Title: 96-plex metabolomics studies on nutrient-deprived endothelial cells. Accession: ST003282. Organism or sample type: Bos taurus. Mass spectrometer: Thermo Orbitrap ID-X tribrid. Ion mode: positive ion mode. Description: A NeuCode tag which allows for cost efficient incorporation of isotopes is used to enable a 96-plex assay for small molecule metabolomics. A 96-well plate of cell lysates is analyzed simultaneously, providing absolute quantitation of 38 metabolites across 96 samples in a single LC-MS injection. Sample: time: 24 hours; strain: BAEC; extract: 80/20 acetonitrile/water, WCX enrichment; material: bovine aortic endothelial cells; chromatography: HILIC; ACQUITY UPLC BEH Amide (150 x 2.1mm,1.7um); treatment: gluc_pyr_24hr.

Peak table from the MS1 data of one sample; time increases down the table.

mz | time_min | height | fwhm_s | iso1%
251.325 | 4.24 | 1.6e5 | 8 | -
257.331 | 4.24 | 1.3e5 | 6 | -
288.311 | 4.26 | 2.7e5 | 5 | -
255.342 | 4.26 | 3.3e5 | 6 | -
254.690 | 4.26 | 1.7e5 | 8 | -
286.304 | 4.29 | 5.1e5 | 9 | -
290.329 | 4.29 | 3.3e5 | 6 | -
255.328 | 4.29 | 9.2e5 | 8 | -
249.296 | 4.29 | 1.9e5 | 8 | -
221.244 | 4.30 | 2.8e5 | 11 | 13
230.679 | 4.30 | 1.8e5 | 20 | -
230.683 | 4.30 | 1.4e5 | 25 | -
251.276 | 4.32 | 2.0e5 | 19 | -
230.668 | 4.32 | 3.8e5 | 23 | -
228.665 | 4.32 | 1.7e5 | 8 | 9
249.266 | 4.34 | 2.6e5 | 17 | -
251.310 | 4.37 | 7.8e5 | 22 | -
251.309 | 4.37 | 3.3e5 | 11 | -
250.237 | 4.37 | 3.0e5 | 16 | -
221.244 | 4.38 | 1.1e5 | 6 | -
249.233 | 4.39 | 2.8e5 | 16 | -
249.305 | 4.39 | 1.2e5 | 11 | -
254.328 | 4.42 | 4.9e5 | 9 | -
250.240 | 4.42 | 2.1e5 | 17 | -
257.706 | 4.42 | 1.5e5 | 22 | -
287.302 | 4.45 | 5.4e5 | 14 | -
249.296 | 4.45 | 6.2e5 | 9 | -
292.232 | 4.47 | 1.4e5 | 5 | -
251.243 | 4.47 | 2.9e5 | 19 | -
253.315 | 4.47 | 1.8e5 | 19 | -
227.298 | 4.48 | 2.3e5 | 9 | 9
230.213 | 4.48 | 1.3e5 | 5 | -
285.283 | 4.50 | 4.2e5 | 28 | -
255.343 | 4.50 | 1.1e6 | 13 | -
250.290 | 4.50 | 5.0e5 | 13 | -
253.338 | 4.50 | 3.9e5 | 17 | -
253.319 | 4.50 | 2.6e5 | 11 | -
252.313 | 4.50 | 2.2e5 | 13 | -
248.303 | 4.50 | 2.0e5 | 6 | -
259.344 | 4.50 | 1.3e5 | 9 | -
258.338 | 4.50 | 1.2e5 | 19 | -
231.220 | 4.51 | 3.9e5 | 6 | -
231.292 | 4.51 | 2.0e5 | 17 | -
290.330 | 4.52 | 4.5e5 | 8 | 19
257.331 | 4.52 | 9.9e5 | 17 | -
251.325 | 4.52 | 9.1e5 | 13 | 18
257.340 | 4.52 | 8.7e5 | 19 | -
251.315 | 4.52 | 8.0e5 | 19 | -
253.334 | 4.52 | 7.6e5 | 19 | -
257.343 | 4.52 | 4.7e5 | 16 | -
253.331 | 4.52 | 2.7e5 | 19 | -
250.299 | 4.52 | 2.1e5 | 9 | -
248.296 | 4.52 | 1.6e5 | 19 | -
286.305 | 4.55 | 6.9e5 | 16 | 17
292.232 | 4.55 | 4.2e5 | 6 | -
255.322 | 4.55 | 8.1e5 | 16 | 16
254.337 | 4.55 | 8.0e5 | 19 | -
248.294 | 4.55 | 5.9e5 | 17 | -
251.318 | 4.55 | 5.9e5 | 17 | -
248.291 | 4.55 | 4.4e5 | 17 | -
253.319 | 4.55 | 2.6e5 | 6 | -
256.255 | 4.55 | 1.7e5 | 6 | -
248.303 | 4.55 | 1.3e5 | 8 | -
231.246 | 4.56 | 2.3e5 | 9 | -
284.286 | 4.58 | 6.3e5 | 33 | -
289.252 | 4.58 | 5.3e5 | 11 | 16
290.258 | 4.58 | 4.9e5 | 11 | -
282.280 | 4.58 | 3.6e5 | 6 | -
292.260 | 4.58 | 2.1e5 | 8 | -
286.341 | 4.58 | 1.4e5 | 9 | -
283.283 | 4.58 | 1.4e5 | 33 | -
250.315 | 4.58 | 4.6e5 | 17 | -
257.337 | 4.58 | 2.9e5 | 16 | -
252.328 | 4.58 | 2.4e5 | 17 | -
252.306 | 4.58 | 2.4e5 | 9 | -
258.353 | 4.58 | 2.1e5 | 6 | -
250.312 | 4.58 | 1.8e5 | 19 | -
250.319 | 4.58 | 1.8e5 | 20 | -
249.306 | 4.58 | 1.4e5 | 8 | -
253.312 | 4.58 | 1.3e5 | 13 | -
257.260 | 4.58 | 1.2e5 | 11 | -
249.327 | 4.58 | 1.1e5 | 9 | -
231.220 | 4.59 | 5.1e5 | 6 | -
228.227 | 4.59 | 2.4e5 | 9 | -
283.277 | 4.60 | 9.9e5 | 36 | 22
288.311 | 4.60 | 4.2e5 | 19 | -
291.320 | 4.60 | 1.2e5 | 16 | -
255.245 | 4.60 | 2.0e5 | 13 | -
230.213 | 4.61 | 4.1e5 | 8 | -
282.280 | 4.63 | 3.9e5 | 30 | -
249.264 | 4.72 | 6.5e5 | 5 | -
255.249 | 4.72 | 4.5e5 | 7 | -
255.246 | 4.72 | 1.7e5 | 7 | -
252.270 | 4.72 | 1.3e5 | 8 | -
258.270 | 4.72 | 1.2e5 | 8 | -
230.242 | 4.72 | 3.6e5 | 6 | -
230.239 | 4.72 | 3.4e5 | 8 | -
225.283 | 4.72 | 1.5e5 | 8 | -
223.267 | 4.72 | 1.5e5 | 5 | -
241.211 | 4.73 | 5.7e5 | 6 | -
